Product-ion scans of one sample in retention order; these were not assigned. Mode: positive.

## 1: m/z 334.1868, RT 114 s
{"moz": [97.0367, 99.0623, 101.0571, 109.1053, 111.0115, 113.0622, 115.0977, 123.0014, 131.0811, 149.1111, 157.1282, 167.0780, 169.1665, 171.0482, 257.1354, 299.1069, 316.0859, 317.1513],
 "height": [0.48, 0.16, 0.34, 0.17, 0.19, 0.35, 0.24, 0.14, 0.11, 0.23, 0.18, 0.28, 0.32, 0.37, 0.13, 0.25, 0.31, 1.00]}

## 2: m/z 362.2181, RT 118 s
{"moz": [99.0570, 101.0789, 113.0796, 123.0853, 157.1797, 181.2293, 201.1873, 274.1384, 276.9273, 285.1658, 301.1203, 302.1983, 303.1057, 319.1062, 327.1919, 344.1454, 345.1186, 345.7391],
 "height": [0.11, 0.06, 0.09, 0.10, 0.14, 0.05, 0.04, 0.06, 0.05, 0.07, 0.04, 0.10, 0.09, 0.06, 0.17, 0.33, 1.00, 0.08]}

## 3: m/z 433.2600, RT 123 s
{"moz": [275.2610, 313.2019, 319.2234, 321.0204, 322.1870, 322.9665, 335.1563, 344.2237, 357.3788, 373.1749, 375.1772, 387.2605, 388.1192, 389.2053, 391.2369, 398.3177, 415.2112, 416.2188],
 "height": [0.16, 0.11, 0.08, 0.37, 0.08, 0.24, 0.14, 0.10, 0.11, 0.28, 0.19, 0.08, 0.09, 0.14, 0.10, 0.11, 1.00, 0.81]}

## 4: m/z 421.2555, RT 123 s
{"moz": [97.0647, 145.0275, 174.1873, 177.1163, 243.2226, 251.0204, 322.8181, 333.2083, 403.2269],
 "height": [0.67, 0.42, 0.40, 0.44, 0.45, 0.47, 0.57, 0.48, 1.00]}

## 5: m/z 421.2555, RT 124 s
{"moz": [205.1186, 261.1875, 265.2418, 301.2844, 307.2204, 321.2671, 323.1730, 325.3373, 333.2748, 347.2408, 349.1875, 359.1347, 361.1539, 363.1635, 377.0128, 385.2956, 403.2611, 404.2612],
 "height": [0.07, 0.07, 0.08, 0.06, 0.08, 0.08, 0.08, 0.06, 0.13, 0.09, 0.11, 0.07, 0.25, 0.24, 0.19, 0.06, 1.00, 0.13]}

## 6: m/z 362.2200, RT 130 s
{"moz": [97.1297, 111.1402, 113.0413, 115.1297, 123.0478, 141.0461, 155.1637, 157.1368, 242.0659, 243.0083, 285.1898, 299.1439, 302.3682, 317.2379, 326.3156, 327.2167, 344.2071, 345.1436],
 "height": [0.08, 0.05, 0.11, 0.05, 0.06, 0.05, 0.04, 0.12, 0.04, 0.04, 0.06, 0.07, 0.06, 0.04, 0.04, 0.19, 0.19, 1.00]}

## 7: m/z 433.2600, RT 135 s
{"moz": [137.0959, 289.2689, 313.1069, 320.9664, 323.0697, 329.2943, 335.0826, 345.2986, 370.2953, 373.2599, 375.2961, 377.2836, 387.2460, 391.1620, 397.3230, 398.3045, 415.2567, 416.2991],
 "height": [0.10, 0.11, 0.41, 0.39, 0.30, 0.09, 0.22, 0.20, 0.13, 0.12, 0.13, 0.09, 0.15, 0.12, 0.13, 0.19, 0.88, 1.00]}

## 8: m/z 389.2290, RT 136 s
{"moz": [149.0208, 225.1020, 255.1395, 269.1940, 289.2613, 291.1953, 317.2159, 326.3643, 329.3206, 331.2232, 333.0489, 343.3119, 344.2120, 345.1906, 353.1612, 361.2136, 371.1554, 372.2126],
 "height": [0.05, 0.05, 0.08, 0.18, 0.05, 0.06, 0.07, 0.09, 0.06, 0.13, 0.08, 0.09, 0.06, 0.17, 0.14, 0.08, 1.00, 0.74]}

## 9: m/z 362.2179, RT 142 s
{"moz": [97.0887, 99.0682, 101.0609, 111.1438, 113.1130, 115.1322, 123.1114, 141.0658, 157.0579, 215.1828, 232.1977, 285.1000, 299.1819, 302.3055, 317.2450, 326.3552, 327.2584, 345.2162],
 "height": [0.12, 0.17, 0.08, 0.07, 0.11, 0.08, 0.06, 0.05, 0.12, 0.05, 0.05, 0.08, 0.11, 0.06, 0.08, 0.07, 0.14, 1.00]}

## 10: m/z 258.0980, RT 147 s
{"moz": [198.1824, 199.0759, 212.0721, 213.1155, 223.0761, 240.1735, 241.1040],
 "height": [0.05, 0.04, 0.05, 0.05, 0.09, 0.18, 1.00]}

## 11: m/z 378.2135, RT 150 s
{"moz": [97.0648, 99.0439, 104.9833, 110.9292, 128.9536, 143.1567, 198.0202, 244.7337, 248.8329, 350.7993, 360.2302],
 "height": [0.62, 0.65, 0.33, 0.31, 1.00, 0.35, 0.37, 0.32, 0.35, 0.36, 0.43]}

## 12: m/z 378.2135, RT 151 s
{"moz": [97.1280, 99.0302, 101.0942, 111.1040, 113.0555, 115.0977, 123.0732, 141.0436, 142.1672, 248.0647, 279.0254, 296.9638, 318.0628, 336.1182, 343.2291, 346.1783, 360.2108, 361.1214],
 "height": [0.35, 0.29, 0.18, 0.20, 0.27, 0.21, 0.16, 0.17, 0.17, 0.31, 0.17, 0.17, 0.28, 0.19, 0.29, 0.23, 1.00, 0.76]}

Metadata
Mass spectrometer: LTQ Velos ETD
Method: LC-MS/MS lipidomics, positive mode
Run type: blank
Project: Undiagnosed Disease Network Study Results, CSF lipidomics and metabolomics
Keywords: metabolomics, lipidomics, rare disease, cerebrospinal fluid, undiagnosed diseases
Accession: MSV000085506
